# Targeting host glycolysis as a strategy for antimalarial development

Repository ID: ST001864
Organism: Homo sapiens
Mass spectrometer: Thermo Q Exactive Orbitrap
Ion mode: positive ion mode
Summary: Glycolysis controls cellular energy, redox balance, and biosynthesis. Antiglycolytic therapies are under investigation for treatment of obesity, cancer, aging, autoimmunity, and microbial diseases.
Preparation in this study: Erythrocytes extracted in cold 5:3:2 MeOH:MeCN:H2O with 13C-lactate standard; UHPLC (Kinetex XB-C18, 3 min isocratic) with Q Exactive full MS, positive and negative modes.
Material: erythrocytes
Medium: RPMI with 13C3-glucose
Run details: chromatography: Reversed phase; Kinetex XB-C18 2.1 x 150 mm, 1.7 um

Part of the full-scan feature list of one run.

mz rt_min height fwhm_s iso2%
255.063 1.14 1.9e5 6 -
138.032 1.14 1.8e5 5 -
498.806 1.14 1.5e5 3 -
773.699 1.14 1.2e5 3 -
249.052 1.15 2.8e5 6 -
187.073 1.15 1.6e5 5 -
194.033 1.15 1.5e5 5 -
128.071 1.23 1.9e5 4 -
277.071 1.25 2.1e5 3 -
112.051 1.27 2.0e5 4 -
431.073 1.28 2.2e5 4 -
335.017 1.28 1.9e5 4 -
328.020 1.29 1.9e5 6 -
176.510 1.30 2.0e5 4 -
175.983 1.31 2.1e5 11 -
182.977 1.32 2.2e5 11 -
273.956 1.32 2.1e5 9 -
316.013 1.32 1.9e5 7 -
231.099 1.32 1.8e5 6 -
153.495 1.33 2.3e5 4 -
176.989 1.33 2.2e5 6 -
178.971 1.33 1.8e5 6 -
210.972 1.33 1.7e5 14 -
272.977 1.34 1.9e5 6 -
279.009 1.34 1.8e5 4 -
191.954 1.35 2.2e5 12 -
186.131 1.35 1.4e5 4 -
313.004 1.36 2.1e5 7 -
421.317 1.37 1.9e5 8 -
247.963 1.37 1.9e5 8 -
193.961 1.37 1.5e5 5 -
236.974 1.37 1.5e5 22 -
176.510 1.38 1.5e5 4 -
182.945 1.39 2.0e5 6 -
270.976 1.39 1.4e5 12 -
208.981 1.40 2.0e5 11 -
69.045 1.40 1.8e5 4 -
406.005 1.40 1.6e5 5 -
130.967 1.40 1.6e5 4 -
181.970 1.40 1.5e5 10 -
